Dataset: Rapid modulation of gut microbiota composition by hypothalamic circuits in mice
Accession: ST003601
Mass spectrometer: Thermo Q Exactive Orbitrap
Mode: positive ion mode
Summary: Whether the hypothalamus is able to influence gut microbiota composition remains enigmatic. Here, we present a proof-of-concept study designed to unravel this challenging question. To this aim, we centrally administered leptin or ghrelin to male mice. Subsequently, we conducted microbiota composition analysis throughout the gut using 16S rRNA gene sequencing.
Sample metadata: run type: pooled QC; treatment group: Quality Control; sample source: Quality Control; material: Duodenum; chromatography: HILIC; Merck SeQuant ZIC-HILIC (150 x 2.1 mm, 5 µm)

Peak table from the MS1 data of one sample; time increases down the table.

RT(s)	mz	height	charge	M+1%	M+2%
1391	293.8955	3.9e4	-	-	-
1391	181.8992	3.3e4	-	-	-
1391	243.9414	3.1e4	-	-	-
1391	158.9219	2.6e4	-	-	-
1391	227.9159	2.4e4	-	-	-
1391	164.9299	2.2e4	-	-	-
1391	210.1123	2.2e4	-	-	-
1394	183.9650	2.9e4	-	-	-
1394	139.9146	2.8e4	-	-	-
1394	134.9664	2.5e4	-	-	-
1397	192.9443	3.0e5	-	-	-
1397	165.9254	1.1e5	-	-	-
1397	142.9480	9.4e4	-	-	-
1397	135.0028	5.9e4	-	-	-
1397	227.9253	5.2e4	-	-	-
1397	85.0760	3.7e4	-	-	-
1401	88.0757	9.4e5	-	-	-
1401	74.0601	5.9e5	-	-	-
1401	82.0481	5.3e5	-	-	-
1401	141.1134	4.5e5	-	-	-
1401	123.0552	4.4e5	-	-	-
1401	110.0600	1.0e5	-	-	-
1401	250.9027	5.7e4	-	-	-
1401	132.9871	3.7e4	-	-	-
1401	182.1386	3.2e4	-	-	-
1401	266.8765	2.7e4	-	-	-
1401	226.9512	2.6e4	-	-	-
1401	164.9204	2.2e4	-	-	-
1401	184.9330	2.1e4	-	-	-
1404	137.0457	8.5e5	-	-	-
1404	90.0549	8.3e5	-	-	-
1404	156.0654	2.5e4	-	-	-
1404	150.0913	2.4e4	-	-	-
1407	102.0549	2.6e5	-	-	-
1407	137.1034	5.9e4	-	-	-
1407	163.1328	2.4e4	-	-	-
1407	295.2262	2.4e4	-	-	-
1407	123.9714	2.3e4	-	-	-
1410	79.9897	4.7e5	-	-	-
1410	84.0574	3.5e5	-	-	-
1410	96.0573	3.2e4	-	-	-
1413	137.0458	7.3e5	-	-	-
1413	108.0574	5.3e4	-	-	-
1413	202.1225	2.1e4	-	-	-
1423	141.1134	3.8e5	-	-	-
1423	143.9584	3.8e4	-	-	-
1423	225.9619	3.2e4	-	-	-
1423	160.9855	2.8e4	-	-	-
1423	196.0968	2.5e4	-	-	-
1423	111.0441	2.4e4	-	-	-
1423	184.0177	2.1e4	-	-	-
1426	88.0757	9.5e5	-	-	-
1426	82.0481	4.9e5	-	-	-
1426	186.9809	4.0e5	1	6	13
1426	139.9878	3.9e5	1	5	37
1426	201.9756	2.5e5	-	-	-
1426	181.0143	1.8e5	-	-	-
1426	200.9966	1.7e5	-	-	-
1426	72.0808	1.6e5	-	-	-
1426	228.0073	1.5e5	-	-	-
1426	183.0098	7.3e4	-	-	-
1426	211.9463	6.8e4	-	-	-
1426	182.0221	5.5e4	-	-	-
1426	174.9567	4.0e4	-	-	-
1426	238.9070	3.4e4	-	-	-
1426	112.0179	2.9e4	-	-	-
1426	230.0048	2.4e4	-	-	-
1426	202.9941	2.3e4	-	-	-
1426	334.9112	2.3e4	-	-	-
1430	199.0011	4.1e5	-	-	-
1430	115.0695	3.3e5	-	-	-
1430	131.5334	6.8e4	-	-	-
1430	217.9793	4.2e4	-	-	-
1430	269.9628	2.9e4	-	-	-
1430	143.9809	2.5e4	-	-	-
1430	332.9161	2.3e4	-	-	-
1430	219.9758	2.2e4	-	-	-
1430	79.0213	2.2e4	-	-	-
1433	203.9710	9.8e4	-	-	-
1436	82.0481	5.1e5	-	-	-
1436	102.0913	3.5e5	-	-	-
1436	243.0020	1.4e5	-	-	-
1436	111.0201	5.8e4	-	-	-
1436	153.1022	2.2e4	-	-	-
1439	118.0862	7.7e5	-	-	-
1439	79.9898	4.9e5	1	3	-
1439	141.1134	4.7e5	-	-	-
1439	123.0552	4.2e5	-	-	-
1439	115.0695	3.7e5	-	-	-
1439	226.0119	3.7e5	1	7	-
1439	61.0399	1.8e5	-	-	-
1439	215.9836	8.4e4	-	-	-
1439	185.9888	5.9e4	-	-	-
1439	244.9975	5.9e4	-	-	-
1439	137.1034	3.9e4	-	-	-
1439	634.5398	3.6e4	-	-	-
1439	330.9152	3.5e4	-	-	-
1439	252.9726	3.2e4	-	-	-
1439	200.0044	3.0e4	-	-	-
1439	195.0054	3.0e4	-	-	-
